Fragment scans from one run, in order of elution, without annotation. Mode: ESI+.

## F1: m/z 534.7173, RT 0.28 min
96.9219 100
135.0029 61
191.0405 59
280.0917 43
80.9481 33
104.1069 29
98.9190 28
162.0505 25
221.0193 24
169.9859 21
185.9600 21
176.0659 19
112.8959 16
191.0763 13

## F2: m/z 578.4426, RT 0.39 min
176.0661 100
164.9208 33
192.0394 10
149.0182 9
395.0629 9
352.1961 6
309.0229 6
471.9005 6
165.9204 5
421.4355 5
401.9735 5
226.0484 5
236.2627 5
84.9979 5

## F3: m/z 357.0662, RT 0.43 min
184.9922 100
271.0291 68
160.0756 46
164.9209 28
196.0944 22
203.0038 22
149.0188 11
177.0134 11
116.9661 10
142.9814 9
164.0338 8
176.0656 7
253.0201 7
156.9977 6

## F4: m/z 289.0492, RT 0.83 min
261.0546 100
279.0651 40
217.0652 19
192.0332 14
235.0757 12
243.0434 8
215.0493 7
84.9598 6
56.9653 5
262.0583 5
174.0227 5
90.9767 4
206.0499 4
233.0602 3

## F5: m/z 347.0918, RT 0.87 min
261.0548 100
279.0652 36
130.0654 22
217.0658 10
303.0643 8
142.9387 7
243.0458 7
192.0323 6
174.0226 5
167.9700 4
124.1596 4
93.0074 4
69.9457 4

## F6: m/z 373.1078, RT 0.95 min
261.0542 100
279.0652 44
217.0648 24
192.0329 14
235.0752 14
175.0341 10
243.0447 5
215.0497 5
363.0170 5
233.9594 3
222.0446 3
164.9965 3

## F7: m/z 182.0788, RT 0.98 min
113.9637 100
131.9742 53
159.9692 25
141.9586 18
72.9373 10
90.9476 6
176.9808 2
56.9427 2

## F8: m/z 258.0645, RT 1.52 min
140.0682 100
84.9597 62
189.0435 62
207.0540 41
235.0492 38
217.0386 37
147.0331 22
56.9653 21
102.9703 15
104.1072 15
124.9526 12
225.0652 11
171.0329 10
234.9540 9

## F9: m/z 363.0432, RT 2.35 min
353.0593 100
363.0438 60
335.0482 31
208.0395 26
226.0499 14
317.0352 9
354.0610 8
84.9598 7
198.0551 6
180.0448 4
344.0541 4
278.0122 4
271.0861 3
336.0514 3

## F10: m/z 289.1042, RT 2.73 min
289.1041 100
90.9766 15
148.1120 8
237.9088 7
220.9340 2
227.2005 2
185.0797 2
84.9597 2
192.9108 2
248.9010 2
210.9210 1
263.1066 1
238.9158 1
271.1515 1

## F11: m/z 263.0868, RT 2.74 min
149.0235 100
116.0707 95
263.0856 88
70.0654 87
203.0654 82
246.0766 44
245.0768 41
237.1078 36
95.0851 18
221.0769 11
235.0919 11
123.1169 11
123.0810 8
81.0699 7

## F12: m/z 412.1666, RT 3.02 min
325.0978 100
192.0564 41
191.0488 19
338.1295 16
412.1661 12
309.1024 11
326.1006 10
353.1545 6
240.1361 5
368.1769 3
352.1449 2

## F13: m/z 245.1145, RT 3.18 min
245.1168 100
217.0796 45
133.1014 28
183.1022 20
151.1121 19
107.0859 19
173.0903 18
84.9598 16
109.1021 15
95.0489 14
172.9034 14
175.9737 14
117.8853 14
91.0543 13

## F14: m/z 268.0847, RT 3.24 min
245.0692 100
263.0798 47
227.0592 41
209.0486 5
245.0925 4
209.1169 4
189.0429 4
207.1026 4
171.0330 4
221.1160 3
121.0642 3
250.8449 3
135.0812 3
251.1243 3

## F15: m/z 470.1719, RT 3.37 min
383.1037 100
191.0489 27
192.0565 18
367.1071 17
396.1346 14
298.1422 5
470.1708 4
384.1065 4
274.7832 3
101.0822 3
64.9300 2

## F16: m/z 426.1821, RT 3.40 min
339.1146 100
192.0564 35
352.1449 21
171.1015 13
426.1840 12
232.9291 7
191.0496 7
340.1164 6
113.0599 4
250.9384 4
367.1685 4
382.1957 3
89.0598 3
325.0161 3

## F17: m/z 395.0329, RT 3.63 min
385.0492 100
367.0384 63
370.0272 11
386.0512 9
349.0305 6
352.0120 3
395.0322 2
390.0528 2
132.0763 2
368.0392 2

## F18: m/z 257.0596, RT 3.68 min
211.0278 100
229.0385 52
140.0682 10
193.0170 9
56.9653 6
234.0437 6
212.0312 4
119.0492 3
252.0547 2
235.0080 2
230.0424 2

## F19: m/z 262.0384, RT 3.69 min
211.0279 100
229.0385 46
240.0613 16
90.9767 12
119.0492 11
193.0172 7
217.0448 7
56.9653 6
84.9599 6
175.0277 4
212.0310 2

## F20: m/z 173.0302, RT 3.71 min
150.0143 100
122.0193 56
132.0036 17
148.9772 12
99.0033 9
130.9666 5
130.0392 4
125.9610 4
149.9408 3
107.9504 3
86.0964 2

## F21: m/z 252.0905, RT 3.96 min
247.0852 100
229.0749 45
203.0954 33
221.1064 13
56.9653 7
247.1108 4
124.9522 3
229.0542 3
142.9629 3
201.0809 3
185.0854 2
248.0882 2

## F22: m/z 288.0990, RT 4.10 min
90.9767 100
219.0343 29
220.9352 24
237.9087 13
56.9653 10
229.0837 10
237.0435 6
266.0768 5
99.0031 5
84.9598 4
242.9080 4
240.9090 3
265.1021 3
85.0289 3

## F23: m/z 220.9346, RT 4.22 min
90.9767 100
174.9842 11
121.0645 11
93.0698 3
198.0002 3
119.0488 3
101.0600 2
164.1068 2
83.0494 2
91.0540 2

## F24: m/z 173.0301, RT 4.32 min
150.0142 100
122.0192 58
132.0036 17
148.9771 12
99.0032 9
130.0395 7
130.9666 5
86.0965 3
149.9403 3
125.9611 3
173.0305 3
72.0812 3
107.9505 2

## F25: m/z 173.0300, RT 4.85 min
150.0143 100
122.0193 58
132.0037 18
148.9772 10
99.0034 9
130.0396 5
130.9662 4
149.9408 3
86.0966 3
72.0810 3
173.0304 3
97.0076 2
125.9613 2

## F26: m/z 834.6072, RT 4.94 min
355.2633 100
373.2737 55
184.0733 33
356.2670 10
426.3217 10
337.2522 6
374.2769 6
86.0965 6
319.2414 5
245.1535 4
213.1642 3
391.2850 3
227.1427 2
159.1169 2

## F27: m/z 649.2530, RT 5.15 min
299.1383 100
326.1247 13
300.1420 10
271.1438 4
428.1576 3
255.1137 3
283.1065 2

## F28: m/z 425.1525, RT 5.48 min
425.1485 100
90.9767 70
220.9349 37
288.9214 23
337.1620 15
156.0396 6
399.3289 4
192.9083 4

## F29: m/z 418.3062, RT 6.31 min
132.0768 100
90.0550 25
418.3065 21
114.0663 3

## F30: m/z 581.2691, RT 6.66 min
104.9923 100
415.2231 41
140.0685 28
513.2845 28
387.2285 17
104.1070 13
373.2109 8
137.0455 8
135.0025 7
116.9922 7
184.0735 7
374.2176 5
234.9506 5
121.9903 4
